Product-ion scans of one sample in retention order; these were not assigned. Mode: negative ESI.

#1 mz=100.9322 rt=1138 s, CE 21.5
strong (>30%): 100.9322
weak (<5%): 83.9292

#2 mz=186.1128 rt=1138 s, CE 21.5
strong (>30%): 125.0958 186.1127
medium (5-30%): 139.8884 142.8971 158.8918
weak (<5%): 115.9192 127.8884 141.9038

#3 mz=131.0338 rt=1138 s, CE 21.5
strong (>30%): 68.9626 113.9250
medium (5-30%): 68.9585 85.0644 87.0437 99.9243 131.0338
weak (<5%): 58.0181

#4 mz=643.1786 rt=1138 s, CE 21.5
strong (>30%): 115.9194 158.9745
medium (5-30%): 70.8949 100.9324 583.2518
weak (<5%): 80.9051

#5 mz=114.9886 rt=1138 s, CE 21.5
strong (>30%): 68.9943 99.9243
medium (5-30%): 97.9298
weak (<5%): 60.0247 69.9977 72.0438

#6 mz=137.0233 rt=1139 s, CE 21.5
strong (>30%): 93.0332 137.0233
medium (5-30%): 88.9863 108.0205 117.0147

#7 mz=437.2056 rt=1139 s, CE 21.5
strong (>30%): 112.9842
medium (5-30%): 68.9942
weak (<5%): 99.1207 300.3175 371.0890

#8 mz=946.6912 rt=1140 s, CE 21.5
strong (>30%): 279.2329 728.5240
medium (5-30%): 80.9495 269.2489
weak (<5%): 293.2504 466.2937 660.7524 729.5269

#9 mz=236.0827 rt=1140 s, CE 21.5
strong (>30%): 91.9301 174.0087 176.0244 178.0400
medium (5-30%): 76.9368 78.9760 103.9187 112.9844 145.9291 190.9276 204.9401 219.0856 236.0835

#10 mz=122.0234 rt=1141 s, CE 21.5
strong (>30%): 122.0234
medium (5-30%): 93.0142 94.0281

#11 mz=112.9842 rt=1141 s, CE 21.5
strong (>30%): 68.9943
medium (5-30%): 112.9843
weak (<5%): 59.0487 70.1976

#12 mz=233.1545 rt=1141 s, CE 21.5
strong (>30%): 233.1541
weak (<5%): 83.0484 155.8628 159.0659 188.9417 200.9393 201.9387

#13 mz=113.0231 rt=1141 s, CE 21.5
strong (>30%): 68.9942
weak (<5%): 59.0487

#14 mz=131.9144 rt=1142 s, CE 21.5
strong (>30%): 115.9194
medium (5-30%): 71.0216 99.9243 100.9322
weak (<5%): 86.1223 115.9642

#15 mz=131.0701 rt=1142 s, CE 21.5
strong (>30%): 87.0437 99.9244 113.9249
medium (5-30%): 71.0853 85.0644 131.0700

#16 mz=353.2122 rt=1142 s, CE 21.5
strong (>30%): 353.2122
medium (5-30%): 71.1946 71.1997 71.2029
weak (<5%): 101.0519 111.1883 112.3914 147.2508 196.5405

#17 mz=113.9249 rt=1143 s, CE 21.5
strong (>30%): 68.9942 69.9976 113.9249
medium (5-30%): 97.9299
weak (<5%): 51.9168 57.0330 59.0486 100.1055

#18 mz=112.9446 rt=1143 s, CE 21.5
strong (>30%): 68.9942
weak (<5%): 59.0487 69.9905

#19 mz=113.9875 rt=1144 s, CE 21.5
strong (>30%): 68.9942 69.9976
medium (5-30%): 97.9299 113.9876
weak (<5%): 57.0330 59.0486

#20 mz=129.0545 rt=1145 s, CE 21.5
strong (>30%): 85.0279 99.9244 129.0542

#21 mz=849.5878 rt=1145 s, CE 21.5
strong (>30%): 69.0012
medium (5-30%): 69.0054
weak (<5%): 70.9432 101.9162 405.7941 787.1215

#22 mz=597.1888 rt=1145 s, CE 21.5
strong (>30%): 115.9194 158.9745
medium (5-30%): 100.9322 112.9842
weak (<5%): 190.9399 221.7897 397.9763 427.9660 480.7050

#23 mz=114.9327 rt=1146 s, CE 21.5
strong (>30%): 99.9243 114.9327
medium (5-30%): 68.9942 97.9298
weak (<5%): 60.0917

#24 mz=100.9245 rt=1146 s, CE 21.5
strong (>30%): 99.9243 100.9246 100.9322
weak (<5%): 100.9010 100.9667 101.0229

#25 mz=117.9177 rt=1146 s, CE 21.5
strong (>30%): 99.9243 117.9178
medium (5-30%): 100.9244
weak (<5%): 61.8867 101.9227

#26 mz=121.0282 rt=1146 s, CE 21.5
strong (>30%): 121.0282
weak (<5%): 94.0284

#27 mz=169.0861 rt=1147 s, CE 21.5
strong (>30%): 125.0959 169.0858
medium (5-30%): 71.0486 97.0640 125.0594
weak (<5%): 69.0327

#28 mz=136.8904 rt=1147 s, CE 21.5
strong (>30%): 136.8905
medium (5-30%): 93.0330

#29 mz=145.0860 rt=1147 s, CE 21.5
strong (>30%): 100.9322 115.9194
medium (5-30%): 71.0891 101.9324 116.9195
weak (<5%): 83.0487 92.0536 99.0798 99.9241 101.0593 116.9273 132.9229 145.0860

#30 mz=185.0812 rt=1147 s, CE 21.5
strong (>30%): 140.8987 141.0910 156.8938 185.0812
medium (5-30%): 97.0644 125.0957 138.8896 139.8880
weak (<5%): 103.8989 123.0799

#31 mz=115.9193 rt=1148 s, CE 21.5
strong (>30%): 115.9194
medium (5-30%): 99.9243

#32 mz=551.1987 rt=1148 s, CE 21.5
strong (>30%): 112.9842
medium (5-30%): 68.9943 71.0359
weak (<5%): 71.0402 76.9561 84.8671 91.0517 139.8547 267.7581

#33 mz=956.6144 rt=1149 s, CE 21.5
strong (>30%): 115.9193 158.9745
medium (5-30%): 100.9322
weak (<5%): 247.2664 934.2625

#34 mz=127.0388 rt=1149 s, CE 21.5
strong (>30%): 83.0487 127.0382
medium (5-30%): 79.0748 87.1167

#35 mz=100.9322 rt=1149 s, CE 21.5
strong (>30%): 100.9322
weak (<5%): 57.0331

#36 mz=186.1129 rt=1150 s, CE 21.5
strong (>30%): 125.0959 186.1126
medium (5-30%): 139.8882 142.8972 158.8920
weak (<5%): 59.0755 76.9768 118.1315 126.0997 127.8881 141.9042 142.0945

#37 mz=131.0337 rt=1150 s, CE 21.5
strong (>30%): 68.9621 113.9250
medium (5-30%): 85.0644 87.0437 99.9242 131.0336
weak (<5%): 62.8969

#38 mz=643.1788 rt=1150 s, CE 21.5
strong (>30%): 115.9192 158.9745
medium (5-30%): 70.8935 70.8977 100.9321
weak (<5%): 57.9935 231.1884 410.7997 617.3231

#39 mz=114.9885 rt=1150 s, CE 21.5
strong (>30%): 68.9942 99.9243
medium (5-30%): 97.9300
weak (<5%): 54.9802 66.0648 114.9887

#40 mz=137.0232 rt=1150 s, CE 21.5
strong (>30%): 70.0785 93.0331 137.0234
medium (5-30%): 53.0034 70.0828 93.0439

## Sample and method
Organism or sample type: Solanum lycopersicum
Instrument: Thermo Q Exactive Plus Orbitrap
Preparation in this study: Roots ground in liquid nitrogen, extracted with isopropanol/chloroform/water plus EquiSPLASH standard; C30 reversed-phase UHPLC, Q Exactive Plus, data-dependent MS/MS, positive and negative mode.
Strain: Moneymaker
Material: roots
Extract: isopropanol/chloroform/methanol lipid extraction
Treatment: hypoxia (48 h waterlogging)
Method: C30 reversed phase, negative mode
Title: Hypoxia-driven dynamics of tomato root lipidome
